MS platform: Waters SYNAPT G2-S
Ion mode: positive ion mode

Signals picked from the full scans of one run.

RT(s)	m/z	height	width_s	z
481	533.221	2.0e2	64	-
486	115.964	2.5e3	124	-
486	237.147	1.2e3	16	-
486	337.235	9.8e2	15	-
486	101.509	3.1e2	33	-
486	275.161	2.8e2	28	-
486	359.215	1.8e2	36	-
486	131.085	1.7e2	20	-
486	179.143	1.5e2	20	-
489	307.189	2.1e3	16	-
489	259.167	8.5e2	31	-
489	101.958	2.7e2	84	-
489	289.178	2.6e2	24	-
489	163.099	2.2e2	56	-
489	221.115	2.1e2	23	-
489	303.106	1.3e2	48	-
493	385.177	1.1e3	24	-
493	100.510	6.5e2	76	-
493	330.338	6.4e2	20	-
493	335.217	4.1e2	12	-
493	401.152	3.5e2	24	-
493	256.299	3.1e2	28	-
493	142.984	2.8e2	67	-
493	125.071	2.1e2	44	-
493	291.192	1.8e2	35	-
497	367.245	1.4e3	20	-
497	218.109	1.7e2	20	-
501	436.344	7.2e2	43	1
501	140.962	2.5e2	31	-
505	124.965	2.0e3	109	-
505	286.310	1.6e3	12	-
505	117.960	1.2e3	124	-
505	329.208	6.4e2	44	-
505	100.014	2.5e2	48	-
505	449.197	2.0e2	64	-
505	386.181	1.8e2	28	-
509	289.154	1.6e3	20	-
509	102.954	5.8e2	59	-
509	361.149	4.1e2	28	-
514	165.991	7.0e2	99	-
514	273.166	6.0e2	40	-
514	143.981	4.8e2	116	-
514	176.118	3.0e2	20	-
514	279.231	2.4e2	20	-
514	128.959	2.1e2	25	-
517	133.064	1.6e3	119	-
517	126.960	7.9e2	107	-
517	235.206	4.7e2	64	-
517	383.308	4.3e2	23	-
517	140.992	4.1e2	48	-
517	441.223	3.6e2	25	-
517	287.201	2.9e2	20	-
517	302.078	2.3e2	31	-
521	360.362	1.9e3	20	-
521	335.220	1.5e3	15	-
521	163.075	7.9e2	12	-
521	379.245	7.2e2	25	-
521	133.975	4.2e2	104	-
521	167.987	3.0e2	64	-
525	430.388	2.3e3	21	-
525	395.239	1.9e3	13	-
525	138.980	2.6e2	72	-
525	201.112	2.2e2	56	-
529	405.260	8.7e2	12	-
529	361.235	8.4e2	32	-
529	317.208	3.1e2	56	-
529	135.970	1.7e2	64	-
533	277.215	1.1e3	16	-
533	401.145	3.7e2	36	-
533	287.100	3.0e2	97	-
537	508.384	5.3e2	16	-
537	311.199	2.6e2	28	-
542	350.254	4.6e2	28	-
545	678.477	3.1e3	12	-
545	226.159	9.8e2	80	-
545	321.239	7.0e2	28	-
545	243.884	4.4e2	153	-
549	313.214	2.6e3	28	-
549	550.430	1.6e3	23	1
549	345.238	9.7e2	20	-
549	265.253	6.9e2	15	-
549	181.072	5.5e2	128	-
549	169.036	3.7e2	28	-
553	282.279	2.9e3	25	-
553	379.223	1.3e3	28	-
553	399.213	1.3e3	17	-
553	349.233	7.9e2	20	-
553	619.436	7.0e2	37	-
553	156.042	6.6e2	160	-
553	132.056	3.5e2	28	-
553	199.095	3.0e2	28	-
553	119.088	2.3e2	32	-
557	315.230	1.5e3	21	-
557	343.131	1.5e3	25	-
557	327.100	1.4e3	21	-
557	533.343	7.5e2	20	-
557	331.208	5.8e2	85	-
557	343.074	5.7e2	17	-
557	399.273	3.3e2	28	-
557	665.296	3.0e2	44	-
557	307.226	2.8e2	21	-
562	579.350	1.8e3	20	-
562	517.369	1.6e3	25	-
562	677.477	1.1e3	20	-
562	305.246	9.7e2	25	-
562	531.383	9.3e2	33	-
562	359.105	5.9e2	37	-
562	263.237	5.5e2	28	-
562	427.209	4.6e2	28	-
562	663.461	4.5e2	32	-
562	120.081	3.7e2	121	-
562	365.104	2.7e2	37	-
565	535.324	1.5e3	20	-
565	622.469	7.4e2	17	1
565	207.111	6.7e2	165	-
565	441.296	4.4e2	81	-
565	284.815	3.4e2	109	-
565	577.246	3.4e2	57	-
565	443.296	2.8e2	32	-
570	200.863	1.8e3	65	-
570	114.066	1.4e3	93	-
570	187.126	1.4e3	248	-
570	447.270	1.3e3	15	-
570	199.181	1.2e3	241	-
570	236.168	1.0e3	105	-
570	261.110	9.3e2	276	-
570	220.112	7.6e2	85	-
570	152.022	6.5e2	37	-
570	137.071	6.0e2	109	-
570	355.245	5.3e2	32	-
570	160.097	5.0e2	98	-
570	235.207	3.8e2	72	-
574	373.232	2.2e3	17	-
574	389.207	1.5e3	15	-
574	216.837	1.3e3	68	-
574	351.251	1.1e3	12	-
574	664.517	9.3e2	20	-
574	350.270	8.5e2	15	-
574	319.261	8.1e2	15	-
574	398.241	5.5e2	73	-
574	166.110	4.6e2	25	-
574	320.863	4.2e2	76	-
574	289.154	4.0e2	52	-
574	141.067	3.9e2	80	-
574	229.155	3.9e2	169	-
574	428.246	3.6e2	17	-
574	350.254	3.5e2	219	-
574	239.092	3.5e2	35	-
574	259.116	3.4e2	37	-
574	210.111	2.7e2	40	-
574	274.795	2.6e2	25	-
577	427.303	1.2e3	25	-
577	360.244	1.2e3	136	-
577	201.074	1.1e3	212	-
577	151.097	6.2e2	32	-
577	362.764	3.6e2	48	-
577	236.999	3.0e2	33	-
582	337.235	2.7e3	20	-
582	184.889	1.9e3	68	-
582	171.149	1.9e3	252	-
582	301.075	1.6e3	164	-
582	413.286	1.4e3	20	-
582	405.173	1.2e3	104	-
582	487.359	1.2e3	32	-
582	429.239	1.0e3	81	1
582	415.280	1.0e3	28	-
582	252.877	6.2e2	88	-
582	148.112	5.2e2	204	-
582	333.152	5.1e2	65	-
582	779.151	4.9e2	37	-
582	353.210	4.9e2	71	-
582	318.123	4.1e2	40	-
582	300.788	3.7e2	21	-
582	150.977	3.6e2	236	-
582	410.848	3.5e2	16	-
582	114.092	3.4e2	81	-
582	188.117	3.2e2	28	-
582	138.055	2.3e2	53	-
585	369.261	2.5e3	24	-
585	136.022	5.8e2	96	-
585	229.068	5.4e2	64	-
585	358.368	3.6e2	81	-
590	383.276	1.9e3	25	-
590	268.850	7.0e2	48	-
590	174.090	5.6e2	116	-
590	284.822	5.2e2	64	-
590	136.048	4.9e2	85	-
590	449.199	4.9e2	165	-
590	382.315	4.6e2	76	-
590	533.219	3.6e2	69	-
590	802.791	3.5e2	20	-
590	621.271	3.4e2	57	-
590	846.702	2.3e2	64	-
590	240.233	2.1e2	25	-
594	271.150	8.5e2	40	-
594	248.870	6.2e2	48	-
594	429.247	3.7e2	28	-
594	488.783	3.4e2	76	-
594	241.178	3.1e2	53	-
594	624.756	2.8e2	45	-
594	681.270	2.6e2	25	-
598	361.146	1.7e3	249	-
598	336.838	7.0e2	44	-
598	224.029	6.7e2	112	-
598	216.923	6.2e2	104	-
598	232.811	6.1e2	68	-
598	421.234	4.9e2	40	-
598	247.167	4.6e2	117	-
598	250.868	4.4e2	96	-
598	162.113	3.1e2	105	-
602	289.125	6.8e2	81	-
602	187.094	4.4e2	53	-
602	285.130	4.3e2	97	-
602	178.122	4.0e2	224	-
602	206.129	3.3e2	45	-
605	215.126	2.5e3	244	-
605	166.084	2.4e3	89	-
605	182.058	1.5e3	101	-
605	761.566	7.7e2	40	-
605	185.115	7.5e2	140	-
605	377.211	7.4e2	25	-
605	719.522	6.3e2	48	-
605	303.105	5.6e2	69	-
605	167.080	5.2e2	56	-
605	745.595	5.1e2	48	-
605	803.648	4.8e2	196	-
605	302.079	4.5e2	152	-
605	789.636	4.3e2	48	-
605	121.040	4.2e2	141	-
605	733.533	4.2e2	23	-
605	401.144	3.9e2	63	-
605	832.680	3.6e2	32	-
605	204.127	3.5e2	48	-
605	493.225	3.4e2	64	-
605	431.392	2.9e2	73	-
610	705.130	3.0e3	20	1
610	684.201	2.7e3	20	-
610	685.201	2.2e3	16	1
610	708.128	1.2e3	20	-
610	642.820	3.7e2	36	-
610	420.884	3.6e2	135	-
610	845.697	3.5e2	56	-
610	327.381	3.4e2	68	-
610	504.844	3.2e2	120	-
610	283.264	3.1e2	73	-
610	199.095	2.6e2	25	-
613	273.095	2.1e3	236	-
613	245.100	1.1e3	132	-
613	368.871	7.4e2	112	-
613	280.100	3.5e2	33	-
618	123.092	1.6e3	116	-
618	427.340	9.4e2	28	-
618	233.078	7.5e2	77	-
618	147.092	5.2e2	256	-
618	239.089	5.1e2	169	-
618	215.088	4.7e2	64	-
618	177.113	4.1e2	116	-
618	190.135	4.0e2	132	-
618	761.577	3.6e2	28	-
618	577.243	3.2e2	33	-
618	277.104	3.1e2	60	-
618	400.217	3.0e2	96	-
618	178.098	3.0e2	73	-
618	179.129	2.7e2	53	-
618	122.072	2.5e2	81	-
622	257.136	1.1e3	188	-
622	350.268	4.4e2	12	-
622	181.109	3.8e2	56	-
622	368.778	3.3e2	41	-
622	124.075	3.1e2	71	-
622	174.082	3.1e2	124	-
622	126.092	2.9e2	28	-
622	373.217	2.4e2	25	-
622	203.128	2.4e2	36	-
626	546.820	5.3e2	48	-
626	268.849	5.0e2	77	-
626	630.785	4.6e2	36	-
626	179.118	4.1e2	220	-
626	318.125	4.0e2	109	-
626	380.898	3.5e2	28	-
626	301.144	3.1e2	32	-
630	524.360	1.5e3	15	-
630	171.100	1.4e3	244	-
630	158.097	9.8e2	69	-
630	166.109	4.9e2	104	-
630	705.505	4.8e2	33	-
630	684.206	4.3e2	20	-
630	818.773	4.3e2	172	-
630	153.103	3.3e2	105	-
630	249.049	3.2e2	64	-
633	436.860	6.6e2	56	-
633	151.087	5.1e2	92	-
633	133.076	4.4e2	56	-
633	766.757	3.6e2	56	-
633	498.902	3.5e2	59	-
633	204.112	3.3e2	28	-
633	155.155	3.2e2	28	-
633	167.092	3.1e2	33	-
633	553.223	2.4e2	33	-
638	429.239	2.3e3	28	1
638	213.146	8.7e2	101	-
638	436.857	6.6e2	64	-
638	138.092	5.1e2	84	-
638	274.171	4.2e2	123	-
638	509.199	3.9e2	104	-
638	236.171	3.3e2	25	-
638	464.857	2.5e2	28	-
638	126.111	2.3e2	33	-
638	160.087	1.8e2	48	-
641	261.131	9.3e2	239	-
641	271.152	8.1e2	104	-
641	750.781	4.9e2	68	-
641	192.113	4.0e2	140	-
641	165.103	3.9e2	109	-
641	201.112	3.8e2	108	-
641	235.205	3.6e2	31	-
641	167.118	3.6e2	36	-
641	286.953	2.8e2	95	-
641	261.075	2.4e2	33	-
646	315.178	8.4e2	216	-
646	566.888	4.3e2	109	-
646	259.116	3.8e2	203	-
646	325.271	3.6e2	41	-
646	175.123	3.6e2	128	-
646	562.793	3.0e2	48	-
646	221.161	2.7e2	23	-
646	200.185	2.7e2	20	-
646	621.270	2.3e2	36	-
646	206.140	1.7e2	23	-
650	342.859	4.2e2	59	-
650	164.144	1.9e2	25	-
654	138.103	1.3e3	227	-
654	227.127	4.7e2	136	-
654	313.235	4.0e2	72	-
654	634.872	3.3e2	28	-
654	126.086	2.8e2	48	-
654	126.066	2.8e2	20	-
654	202.134	2.5e2	41	-
654	184.111	2.4e2	61	-
654	181.071	1.9e2	28	-
658	375.214	1.8e3	239	-
658	367.152	5.8e2	23	-
658	135.003	4.5e2	100	-
658	161.108	3.8e2	59	-
658	199.095	3.4e2	72	-
658	343.172	3.2e2	71	-
658	438.855	3.1e2	108	-
658	304.300	3.1e2	96	-
658	218.129	2.6e2	23	-
658	595.234	2.5e2	20	-
661	457.270	2.8e3	15	1
661	441.297	2.0e3	15	1
661	189.051	3.3e2	56	-
661	113.072	3.1e2	36	-
661	412.845	2.7e2	51	-
666	633.110	2.8e3	16	-
666	638.214	1.4e3	13	-
666	402.355	6.8e2	52	-
666	489.192	4.1e2	169	-
666	188.119	3.2e2	64	-
666	572.832	3.0e2	123	-
666	217.144	2.8e2	28	-
666	155.118	2.5e2	51	-
666	661.274	2.1e2	36	-
666	565.232	2.1e2	31	-
669	478.836	8.9e2	31	-
669	582.861	8.1e2	120	-
669	588.806	4.1e2	52	-
669	294.939	3.8e2	103	-
669	207.175	3.2e2	136	-
669	127.087	3.1e2	180	-
669	176.081	2.9e2	44	-
669	121.076	2.3e2	44	-
669	145.987	2.2e2	28	-
674	421.146	8.6e2	232	-
674	244.923	6.0e2	20	-
674	582.865	5.8e2	56	-
674	465.172	4.5e2	157	-
674	329.189	3.6e2	28	-
674	174.091	3.6e2	61	-
674	196.144	2.1e2	61	-
678	176.118	7.9e2	239	-
678	218.108	6.3e2	224	-
678	331.208	5.7e2	64	-
678	245.136	4.3e2	185	-
678	740.754	3.6e2	56	-
678	630.782	3.6e2	43	-
682	787.585	6.2e2	24	-
682	672.768	3.6e2	48	-
682	141.066	3.4e2	51	-
682	631.272	3.1e2	23	-
682	705.503	3.0e2	28	-
682	445.166	2.8e2	51	-
682	378.124	2.1e2	44	-
682	172.106	2.0e2	36	-
686	373.121	1.4e3	43	-
686	761.569	1.1e3	28	1
686	845.694	4.5e2	107	-
686	436.855	4.4e2	36	-
686	425.134	4.0e2	36	-
